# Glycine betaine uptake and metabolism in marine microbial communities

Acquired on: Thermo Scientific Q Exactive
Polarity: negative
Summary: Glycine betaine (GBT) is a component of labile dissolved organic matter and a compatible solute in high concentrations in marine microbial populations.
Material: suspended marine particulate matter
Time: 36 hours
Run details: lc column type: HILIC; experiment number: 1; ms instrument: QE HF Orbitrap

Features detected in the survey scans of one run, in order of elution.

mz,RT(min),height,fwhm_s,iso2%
76.9688,12.54,1.3e5,12,-
61.0273,12.55,2.7e5,10,-
101.0233,12.55,1.9e5,16,-
80.0105,12.55,1.0e5,13,-
80.9156,12.57,1.3e5,32,-
130.0400,12.58,6.8e5,7,-
118.0400,12.58,6.2e5,6,-
120.0556,12.58,5.8e5,9,-
157.0511,12.58,5.7e5,9,-
121.0509,12.58,5.6e5,10,-
171.0669,12.58,5.5e5,10,-
163.0617,12.58,5.3e5,11,-
105.0447,12.58,5.0e5,9,-
133.0510,12.58,5.0e5,5,-
148.0507,12.58,4.8e5,8,-
134.0350,12.58,4.3e5,12,-
159.0669,12.58,4.0e5,9,-
162.0666,12.58,3.1e5,9,-
175.0619,12.58,2.9e5,14,-
189.0777,12.58,2.3e5,11,-
144.0558,12.58,2.1e5,14,-
198.0781,12.58,2.0e5,9,-
190.0731,12.58,1.8e5,6,-
146.0350,12.58,1.6e5,11,-
146.0715,12.58,1.3e5,11,-
191.0934,12.58,1.2e5,9,-
256.9112,12.58,8.7e4,8,-
136.0506,12.60,4.5e5,8,-
150.0665,12.60,4.3e5,7,-
186.0780,12.60,3.5e5,9,-
177.0774,12.60,2.3e5,8,-
99.0188,12.60,1.7e5,8,-
121.0397,12.60,1.4e5,4,-
134.0714,12.60,1.3e5,15,-
172.0622,12.62,2.0e5,9,-
202.0731,12.62,1.8e5,9,-
97.0396,12.62,1.1e5,7,-
171.0058,12.63,3.2e5,17,-
188.9539,12.63,2.1e5,69,-
78.9579,12.63,1.3e5,10,-
111.0189,12.63,1.0e5,7,-
138.0663,12.65,2.3e5,11,-
228.0085,12.65,1.6e5,9,-
116.9334,12.65,1.1e5,8,-
88.0028,12.65,1.0e5,7,-
60.8696,12.68,6.9e5,8,-
61.0091,12.73,1.7e5,11,-
352.1463,12.74,3.9e5,13,-
375.1190,12.74,2.3e5,10,-
415.1116,12.74,1.4e5,6,-
244.0591,12.74,1.4e5,7,-
61.0270,12.76,3.1e5,56,-
375.1316,12.76,1.8e5,13,-
87.0188,12.76,8.1e4,8,-
181.0137,12.78,2.3e5,10,-
323.0287,12.78,1.5e5,8,-
72.0079,12.78,1.4e5,9,-
166.0536,12.79,1.8e5,21,-
146.0238,12.79,1.1e5,9,-
84.0079,12.82,1.8e5,22,-
65.0133,12.84,5.9e5,5,-
92.0243,12.84,5.4e5,9,-
228.0071,12.84,2.2e5,77,-
110.0348,12.84,2.2e5,28,-
138.0663,12.84,1.6e5,9,-
157.0115,12.84,1.3e5,8,-
129.0912,12.87,1.4e5,32,-
74.0235,12.90,2.0e5,25,-
145.0511,12.92,6.4e5,9,-
103.0025,12.92,5.6e5,14,-
101.0233,12.92,9.6e4,8,-
117.0182,12.98,1.1e5,10,-
237.1242,13.00,9.5e4,7,-
115.0025,13.01,1.5e5,14,-
82.0399,13.03,6.6e5,4,-
82.0286,13.03,6.5e5,4,-
130.0401,13.03,5.7e5,4,-
122.0349,13.03,5.4e5,5,-
124.0506,13.03,5.0e5,6,-
107.0240,13.03,4.6e5,6,-
175.0620,13.03,4.5e5,4,-
162.0664,13.03,4.3e5,7,-
111.0553,13.03,4.3e5,5,-
86.0236,13.03,4.1e5,20,-
97.0396,13.03,2.5e5,8,-
111.0189,13.03,2.3e5,9,-
133.0592,13.03,1.7e5,10,-
256.9467,13.03,1.5e5,71,-
285.9068,13.04,1.0e5,7,-
172.9762,13.06,3.2e5,93,-
60.9785,13.06,2.2e5,24,-
222.9297,13.06,1.1e5,11,-
238.9486,13.07,2.7e5,35,-
249.9703,13.07,1.2e5,44,-
138.0188,13.07,1.2e5,12,-
132.9834,13.09,5.1e5,103,-
415.1463,13.09,2.3e5,11,-
76.9688,13.09,1.2e5,10,-
101.0233,13.09,1.1e5,8,-
118.0399,13.11,4.7e5,9,-
